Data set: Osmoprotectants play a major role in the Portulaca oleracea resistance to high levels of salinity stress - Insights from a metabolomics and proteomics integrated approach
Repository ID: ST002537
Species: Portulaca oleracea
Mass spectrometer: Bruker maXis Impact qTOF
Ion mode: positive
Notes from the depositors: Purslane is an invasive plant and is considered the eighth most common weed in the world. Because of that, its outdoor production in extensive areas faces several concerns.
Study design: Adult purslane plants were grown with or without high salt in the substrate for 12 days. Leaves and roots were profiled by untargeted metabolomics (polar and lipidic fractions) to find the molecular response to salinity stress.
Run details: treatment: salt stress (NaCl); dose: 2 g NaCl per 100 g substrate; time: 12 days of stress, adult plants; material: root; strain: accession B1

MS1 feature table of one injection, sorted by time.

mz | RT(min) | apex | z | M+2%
362.9 | 14.43 | 1.2e3 | - | -
397.4 | 14.44 | 2.3e3 | - | -
780.6 | 14.44 | 9.0e2 | - | -
816.9 | 14.46 | 9.6e2 | - | -
664.5 | 14.46 | 9.0e2 | - | -
706.6 | 14.47 | 1.2e3 | - | -
758.9 | 14.47 | 1.1e3 | - | -
809.6 | 14.47 | 1.1e3 | - | -
388.2 | 14.47 | 8.9e2 | - | -
550.6 | 14.48 | 8.0e2 | - | -
777.9 | 14.49 | 9.2e2 | - | -
723.0 | 14.49 | 8.9e2 | - | -
873.7 | 14.50 | 2.4e3 | 1 | -
285.0 | 14.50 | 1.5e3 | - | -
378.9 | 14.50 | 1.2e3 | - | -
361.0 | 14.51 | 9.9e2 | - | -
654.3 | 14.51 | 8.0e2 | - | -
430.9 | 14.53 | 9.1e2 | - | -
874.7 | 14.54 | 1.7e3 | 1 | -
301.1 | 14.54 | 1.3e3 | - | -
926.2 | 14.54 | 8.2e2 | - | -
896.6 | 14.55 | 9.4e2 | - | -
955.2 | 14.56 | 9.4e2 | - | -
307.2 | 14.57 | 2.2e3 | 1 | -
361.0 | 14.58 | 8.4e2 | - | -
751.5 | 14.58 | 8.2e2 | - | -
868.1 | 14.58 | 1.1e3 | - | -
810.1 | 14.58 | 1.0e3 | - | -
642.5 | 14.58 | 9.8e2 | - | -
513.8 | 14.58 | 9.2e2 | - | -
925.7 | 14.58 | 8.0e2 | - | -
362.9 | 14.60 | 1.3e3 | - | -
441.3 | 14.60 | 1.1e3 | - | -
739.9 | 14.60 | 9.7e2 | - | -
899.7 | 14.61 | 2.4e3 | 1 | -
301.1 | 14.61 | 1.2e3 | - | -
917.7 | 14.62 | 1.4e3 | - | -
482.4 | 14.63 | 1.1e3 | - | -
867.6 | 14.63 | 8.5e2 | - | -
294.9 | 14.64 | 2.5e3 | - | -
